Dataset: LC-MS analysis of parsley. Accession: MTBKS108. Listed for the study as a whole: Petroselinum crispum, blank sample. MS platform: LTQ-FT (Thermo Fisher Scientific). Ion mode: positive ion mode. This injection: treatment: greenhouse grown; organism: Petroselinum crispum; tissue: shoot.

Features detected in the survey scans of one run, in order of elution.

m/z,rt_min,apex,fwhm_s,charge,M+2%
448.238,29.77,2.8e4,14,1,-
469.168,29.80,4.4e4,14,1,-
526.227,29.80,2.7e4,11,1,22
530.259,29.84,7.2e4,20,1,-
526.208,29.84,3.0e4,12,-,-
581.599,29.84,2.9e4,8,-,-
650.019,29.84,2.6e4,6,-,-
335.110,29.87,5.2e4,39,-,-
576.228,29.87,5.2e4,14,1,-
622.269,29.87,3.4e4,16,1,-
581.586,29.87,3.0e4,23,-,-
526.202,29.87,2.9e4,20,-,-
166.086,29.90,1.0e5,20,1,-
528.243,29.90,9.9e4,12,1,-
594.275,29.90,7.5e4,14,1,-
770.178,29.90,5.6e4,41,-,-
526.228,29.90,4.0e4,14,1,15
616.259,29.90,3.8e4,16,1,-
207.113,29.90,3.0e4,18,-,-
460.181,29.90,2.7e4,16,-,-
662.301,29.93,4.8e4,16,1,-
520.238,29.93,3.2e4,14,1,-
547.249,29.97,4.2e4,22,1,-
581.575,29.97,3.4e4,26,-,-
526.187,29.97,3.3e4,12,-,-
649.991,29.97,3.2e4,16,-,-
518.223,29.97,3.1e4,18,1,34
382.170,30.04,5.4e4,14,1,-
508.220,30.04,2.9e4,14,-,-
334.149,30.07,8.1e4,14,1,-
342.212,30.11,3.6e4,14,-,-
297.154,30.17,3.6e4,33,1,-
526.195,30.17,2.9e4,49,-,-
372.186,30.28,4.5e4,14,1,-
325.131,30.28,3.7e4,12,1,-
286.131,30.28,3.5e4,17,-,-
502.195,30.28,2.6e4,31,1,-
183.086,30.31,2.7e4,65,-,-
370.170,30.42,6.2e4,31,1,-
328.160,30.42,3.2e4,56,1,-
580.226,30.48,2.8e4,24,-,-
532.223,30.62,4.5e4,29,1,-
581.590,30.62,3.0e4,33,-,-
446.223,30.65,3.9e4,24,1,-
581.582,30.68,2.9e4,14,-,-
650.001,30.68,2.6e4,16,-,-
497.223,30.72,7.1e4,26,-,-
746.380,30.72,4.5e4,12,1,-
401.147,30.72,4.0e4,14,1,-
418.174,30.75,5.3e4,16,-,-
624.307,30.75,2.9e4,32,-,-
365.120,30.78,7.2e4,38,1,8
372.223,30.82,9.4e4,40,1,-
327.165,30.85,8.6e4,16,1,-
220.118,30.85,4.1e4,14,-,-
401.201,30.89,9.3e4,26,1,-
423.183,30.89,8.3e4,28,1,-
482.223,30.89,4.8e4,14,1,-
514.249,30.92,5.3e4,16,1,-
450.160,31.01,7.0e4,16,1,-
882.286,31.01,4.0e4,10,1,13
220.118,31.05,8.1e4,16,1,-
347.170,31.05,3.9e4,22,1,-
478.249,31.05,3.7e4,16,1,-
476.233,31.12,9.1e4,14,1,4
497.163,31.12,4.8e4,12,1,8
504.265,31.12,4.0e4,10,1,-
468.207,31.12,2.8e4,29,-,-
298.149,31.12,2.7e4,29,-,-
746.234,31.15,5.1e4,24,1,9
492.265,31.36,5.8e4,21,1,-
183.086,31.39,2.7e4,75,-,-
368.228,31.43,6.4e4,17,1,-
364.160,31.50,6.5e4,17,1,-
506.186,31.57,6.7e4,15,1,-
430.228,31.64,4.0e4,17,1,-
413.201,31.67,8.6e4,19,1,-
495.190,31.71,5.9e4,31,1,-
339.092,31.71,3.6e4,29,1,-
546.221,31.77,5.4e4,25,1,-
314.181,31.88,4.7e4,17,1,-
342.212,31.88,3.4e4,17,1,-
332.134,32.09,2.9e4,31,1,-
668.333,32.16,6.9e4,19,1,-
689.262,32.16,4.9e4,17,1,-
478.112,32.23,3.0e4,29,1,-
480.171,32.26,9.2e4,29,1,-
466.155,32.26,7.0e4,19,1,-
624.195,32.36,5.1e4,18,1,-
404.195,32.43,2.8e4,16,-,-
369.157,32.46,6.7e4,12,1,-
323.170,32.46,3.9e4,19,1,-
414.197,32.46,3.6e4,19,1,-
624.253,32.50,2.8e4,21,1,-
467.210,32.53,8.0e4,23,1,-
382.207,32.53,2.8e4,19,1,-
283.175,32.53,2.6e4,10,-,-
548.164,32.57,4.0e4,24,1,-
183.086,32.57,2.6e4,14,-,-
366.212,32.60,6.3e4,16,1,-
496.239,32.67,5.5e4,18,1,-
364.196,32.67,5.1e4,10,-,-
480.220,32.70,1.2e5,26,-,-
408.143,32.70,8.0e4,26,-,-
629.171,32.70,2.7e4,24,1,-
384.186,32.80,1.2e5,16,1,-
392.148,32.83,7.2e4,30,1,-
480.244,32.83,3.6e4,16,1,-
386.165,32.83,3.1e4,30,-,-
468.207,32.93,8.7e4,28,1,-
581.570,32.93,2.8e4,16,-,-
649.984,32.93,2.6e4,16,-,-
393.173,33.00,1.2e5,22,1,-
581.562,33.00,2.6e4,22,-,-
371.191,33.03,1.3e5,16,1,-
611.160,33.03,1.1e5,20,1,8
270.155,33.03,4.7e4,6,-,-
693.333,33.07,1.3e5,14,1,7
710.359,33.07,1.3e5,14,1,-
347.170,33.07,1.1e5,18,1,-
724.301,33.07,5.3e4,18,1,-
498.254,33.07,3.3e4,20,1,-
385.126,33.13,3.3e4,22,1,-
590.247,33.13,3.1e4,20,-,-
715.314,33.13,3.0e4,14,1,-
581.580,33.13,2.8e4,18,-,-
644.259,33.17,3.0e4,10,-,-
298.097,33.23,6.5e4,12,1,-
330.212,33.26,3.3e4,16,1,-
520.166,33.30,5.8e4,27,1,-
536.291,33.30,4.0e4,18,1,-
291.084,33.33,4.2e4,26,1,-
298.186,33.37,7.6e4,28,1,-
354.118,33.37,3.9e4,14,1,-
253.128,33.37,3.3e4,26,-,-
712.359,33.37,3.0e4,16,1,-
471.207,33.44,3.9e4,21,1,-
413.141,33.50,1.2e5,21,1,-
378.176,33.50,3.0e4,17,1,-
307.168,33.57,5.2e4,15,1,-
339.092,33.61,6.3e4,27,1,-
875.888,33.61,5.0e4,11,2,-
866.348,33.61,3.5e4,21,1,-
498.218,33.61,2.9e4,23,1,-
498.254,33.65,5.6e4,15,1,-
481.191,33.68,4.0e4,23,1,-
503.187,33.68,3.6e4,15,1,-
386.202,33.72,6.2e4,15,1,-
438.197,33.72,3.1e4,25,1,-
366.212,33.89,7.3e4,12,1,-
445.228,33.96,2.7e4,19,-,-
511.236,33.99,7.2e4,21,1,-
467.210,34.06,2.7e4,25,-,-
483.184,34.09,5.8e4,27,1,-
882.360,34.13,1.0e5,14,1,13
318.155,34.13,4.6e4,16,1,-
774.375,34.13,4.0e4,12,1,-
433.170,34.13,3.9e4,25,1,-
490.286,34.13,3.5e4,33,-,-
471.126,34.13,3.3e4,23,1,-
380.191,34.16,2.7e4,37,-,-
205.097,34.20,4.1e4,8,-,-
637.260,34.23,1.3e5,14,1,7
318.155,34.26,6.4e4,10,1,-
634.274,34.26,4.4e4,18,1,-
529.275,34.26,3.6e4,16,1,-
505.218,34.33,6.5e4,14,1,-
581.551,34.33,2.6e4,22,-,-
413.183,34.37,1.3e5,14,1,-
476.252,34.37,1.1e5,18,1,-
773.213,34.37,7.1e4,12,1,12
453.176,34.40,1.1e5,16,1,-
649.989,34.40,3.0e4,22,-,-
637.224,34.43,5.9e4,18,1,-
555.254,34.43,3.0e4,14,1,-
555.291,34.47,5.7e4,14,1,-
567.254,34.47,5.5e4,16,1,-
623.208,34.47,3.8e4,16,1,-
585.265,34.50,9.1e4,12,1,-
581.559,34.50,2.7e4,18,-,-
649.976,34.50,2.6e4,12,-,-
593.198,34.54,3.6e4,12,1,-
663.239,34.54,2.8e4,12,1,-
483.243,34.57,1.1e5,14,1,-
817.266,34.57,7.8e4,12,1,10
580.317,34.57,5.5e4,16,1,-
398.202,34.57,5.4e4,14,1,-
500.270,34.57,3.1e4,17,1,-
489.137,34.63,3.8e4,19,1,-
415.160,34.66,8.9e4,19,1,-
529.249,34.66,7.2e4,17,1,-
546.276,34.66,3.3e4,13,1,-
526.189,34.66,3.1e4,25,-,-
433.170,34.69,4.1e4,21,-,-
183.086,34.72,2.7e4,80,-,-
651.240,34.76,3.9e4,17,1,-
581.601,34.76,3.4e4,10,-,-
914.351,34.76,3.2e4,13,1,-
526.212,34.76,3.1e4,14,-,-
650.023,34.76,3.0e4,10,-,-
253.164,34.79,6.9e4,11,1,-
1076.347,34.79,6.2e4,14,1,19
526.202,34.79,3.7e4,12,-,-
650.009,34.79,3.7e4,14,-,-
613.898,34.82,2.7e4,14,-,-
437.199,34.85,1.2e5,19,1,-
432.236,34.85,7.1e4,19,1,-
581.589,34.85,4.0e4,14,-,-
519.212,34.85,3.1e4,238,1,-
942.347,34.85,3.0e4,12,1,-
374.238,34.89,1.3e5,14,1,-
300.202,34.89,7.0e4,18,1,-
496.203,34.89,5.4e4,21,1,-
558.239,34.92,3.2e4,22,-,-
625.159,34.92,2.7e4,14,-,-
538.177,34.92,2.6e4,28,-,-
321.082,34.95,6.0e4,18,1,-
581.579,34.95,3.2e4,18,-,-
785.235,34.99,6.1e4,20,1,-
832.345,34.99,4.7e4,22,1,-
677.177,34.99,4.1e4,22,1,-
649.996,34.99,3.0e4,12,-,-
454.228,35.02,1.3e5,18,1,-
485.106,35.02,6.0e4,22,1,-
900.372,35.02,3.8e4,16,1,15
485.238,35.02,3.4e4,12,1,-
506.187,35.06,9.9e4,24,1,-
447.150,35.06,5.9e4,26,1,-
627.156,35.06,2.6e4,16,1,-
610.328,35.09,3.9e4,14,1,-
526.160,35.09,3.1e4,8,-,-
546.239,35.09,2.7e4,16,1,-
430.192,35.09,2.7e4,16,-,-
812.355,35.12,1.2e5,14,1,6
331.175,35.12,3.6e4,8,-,-
394.244,35.12,3.0e4,12,-,-
649.958,35.12,3.0e4,8,-,-
803.224,35.16,1.2e5,14,1,10
581.551,35.16,3.1e4,20,-,-
714.390,35.19,7.4e4,12,1,-
483.207,35.19,5.7e4,21,1,-
679.353,35.19,4.9e4,12,1,-
661.343,35.19,4.9e4,12,1,-
649.981,35.22,2.7e4,15,-,-
374.202,35.22,2.7e4,21,-,-
433.170,35.25,7.9e4,24,1,-
415.160,35.25,4.0e4,21,1,-
522.218,35.25,3.8e4,24,1,-
578.338,35.28,1.0e5,15,1,-
533.280,35.28,9.3e4,15,1,-
512.270,35.28,5.4e4,12,1,-
436.181,35.28,4.9e4,15,1,-
315.184,35.28,3.3e4,10,1,-
364.160,35.28,3.2e4,15,-,-
555.262,35.28,3.0e4,15,-,-
351.177,35.35,4.4e4,10,-,-
526.168,35.35,2.8e4,34,-,-
342.212,35.41,9.1e4,24,1,-
566.227,35.41,2.8e4,14,1,-
335.110,35.45,8.2e4,24,1,-
297.154,35.45,6.7e4,24,-,-
388.218,35.48,5.1e4,22,1,-
319.136,35.48,3.2e4,18,-,-
351.177,35.52,7.5e4,14,1,-
649.991,35.52,2.6e4,18,-,-
526.187,35.52,2.6e4,20,-,-
527.210,35.55,6.1e4,16,1,-
618.203,35.58,9.9e4,25,1,7
342.176,35.58,7.9e4,8,-,-
489.254,35.58,3.1e4,16,1,-
534.312,35.58,3.1e4,16,1,-
581.572,35.58,2.9e4,22,-,-
521.282,35.61,2.8e4,6,-,-
406.243,35.65,9.7e4,14,1,-
353.196,35.65,5.2e4,14,1,-
439.199,35.65,3.1e4,14,1,-
183.086,35.65,2.9e4,53,-,-
497.202,35.68,1.3e5,16,1,-
319.122,35.68,3.2e4,29,-,-
736.229,35.75,6.7e4,19,1,9
265.092,35.75,6.0e4,27,1,-
854.256,35.75,4.3e4,27,-,-
624.343,35.75,2.8e4,19,1,-
642.260,35.79,6.3e4,19,1,-
325.149,35.79,6.2e4,21,1,-
649.291,35.79,6.0e4,15,1,-
442.174,35.79,4.0e4,21,1,-
454.228,35.89,4.2e4,19,1,-
536.197,35.89,3.3e4,23,1,-
485.259,35.93,3.4e4,17,1,-
536.161,35.93,2.9e4,21,1,-
387.092,35.93,2.8e4,21,1,-
436.145,35.96,7.5e4,29,-,-
328.160,35.96,2.8e4,21,-,-
580.187,36.03,6.6e4,22,1,-
558.239,36.03,4.1e4,19,1,-
444.207,36.06,8.7e4,24,1,-
300.202,36.06,5.1e4,16,1,-
183.086,36.10,2.9e4,53,-,-
440.148,36.13,7.8e4,20,1,-
467.155,36.13,5.6e4,29,1,-
362.123,36.13,3.0e4,14,1,-
427.157,36.20,2.7e4,18,1,-
476.176,36.23,8.8e4,22,1,-
524.234,36.23,4.9e4,38,1,-
434.202,36.26,6.6e4,18,1,-
439.217,36.26,3.5e4,16,1,-
399.165,36.30,7.6e4,20,1,-
485.259,36.30,3.2e4,28,1,-
581.594,36.30,3.1e4,13,-,-
526.204,36.30,2.8e4,10,-,-
650.014,36.30,2.8e4,13,-,-
439.194,36.33,4.1e4,12,-,-
581.587,36.33,3.2e4,22,-,-
401.238,36.36,3.4e4,15,-,-
183.086,36.36,2.9e4,68,-,-
297.191,36.39,1.1e5,15,1,-
481.226,36.39,6.3e4,19,1,-
581.577,36.39,4.0e4,11,-,-
526.190,36.39,3.6e4,13,-,-
649.996,36.39,3.3e4,11,-,-
295.102,36.39,3.1e4,19,-,-
736.657,36.39,2.6e4,13,-,-
692.334,36.42,8.4e4,15,1,-
615.263,36.42,4.7e4,17,1,11
519.212,36.42,3.4e4,27,-,-
312.165,36.46,1.1e5,19,1,-
541.276,36.46,6.0e4,17,1,-
619.344,36.46,5.2e4,15,1,-
577.307,36.46,5.2e4,15,1,-
882.418,36.46,2.8e4,13,1,-
613.866,36.46,2.8e4,19,-,-
1381.155,36.46,2.6e4,19,-,-
502.250,36.48,6.7e4,19,1,-
496.239,36.48,5.4e4,25,1,-
487.301,36.51,3.0e4,11,-,-
381.176,36.51,2.7e4,11,-,-
581.556,36.55,3.7e4,25,-,-
365.157,36.58,1.2e5,15,1,6
649.972,36.58,3.7e4,22,-,-
499.265,36.58,3.0e4,11,-,-
526.167,36.58,2.8e4,16,-,-
372.259,36.61,9.2e4,17,1,-
506.187,36.61,2.9e4,45,-,-
476.176,36.64,5.3e4,26,1,-
523.202,36.67,5.6e4,18,1,-
487.207,36.67,4.0e4,12,1,-
471.244,36.67,2.9e4,16,-,-
804.329,36.78,8.4e4,14,1,9
611.144,36.78,5.6e4,16,1,12
802.277,36.78,3.2e4,18,1,-
526.250,36.81,5.1e4,22,1,-
564.305,36.84,1.2e5,14,1,-
707.276,36.84,3.9e4,16,1,-
501.236,36.87,1.1e5,16,1,-
541.229,36.87,9.4e4,14,1,-
483.226,36.87,6.1e4,12,1,-
724.302,36.87,4.3e4,29,1,-
581.565,36.87,3.9e4,37,-,-
418.228,36.87,3.7e4,19,-,-
344.127,36.87,2.9e4,12,-,-
736.642,36.87,2.6e4,20,-,-
432.244,36.91,3.5e4,18,-,-
670.215,36.91,2.7e4,21,1,-
979.308,36.94,1.1e5,19,1,19
489.160,36.94,7.5e4,21,-,-
571.236,36.94,3.8e4,14,1,-
526.178,36.94,3.7e4,26,-,-
649.982,36.94,3.5e4,31,-,-
474.218,36.94,2.8e4,24,-,-
462.197,36.94,2.7e4,16,-,-
386.144,36.97,1.1e5,26,1,-
491.155,36.97,6.0e4,19,1,-
327.107,36.97,5.9e4,21,1,-
788.298,36.97,4.5e4,16,1,-
473.190,36.97,3.6e4,12,2,-
636.241,36.97,3.1e4,10,2,-
608.313,36.97,2.8e4,16,-,-
502.250,37.01,8.8e4,25,1,-
365.063,37.01,6.0e4,29,1,-
486.201,37.01,5.8e4,17,-,-
581.582,37.01,3.8e4,21,-,-
828.350,37.01,3.8e4,17,1,-
732.264,37.01,2.8e4,17,-,-
653.208,37.01,2.8e4,21,1,-
526.195,37.04,3.3e4,21,-,-
672.240,37.04,3.1e4,26,1,-
474.190,37.04,3.0e4,25,1,-
581.596,37.10,4.0e4,7,-,-
526.207,37.10,3.5e4,11,-,-
650.016,37.10,3.3e4,9,-,-
967.272,37.13,2.8e4,13,1,-
1381.186,37.13,2.7e4,13,-,-
641.153,37.16,1.1e5,17,1,6
386.238,37.16,1.1e5,21,1,-
581.568,37.16,3.9e4,13,-,-
526.182,37.16,3.5e4,13,-,-
504.219,37.19,1.1e5,13,1,-
1281.335,37.19,7.4e4,11,1,33
773.214,37.19,3.6e4,19,1,-
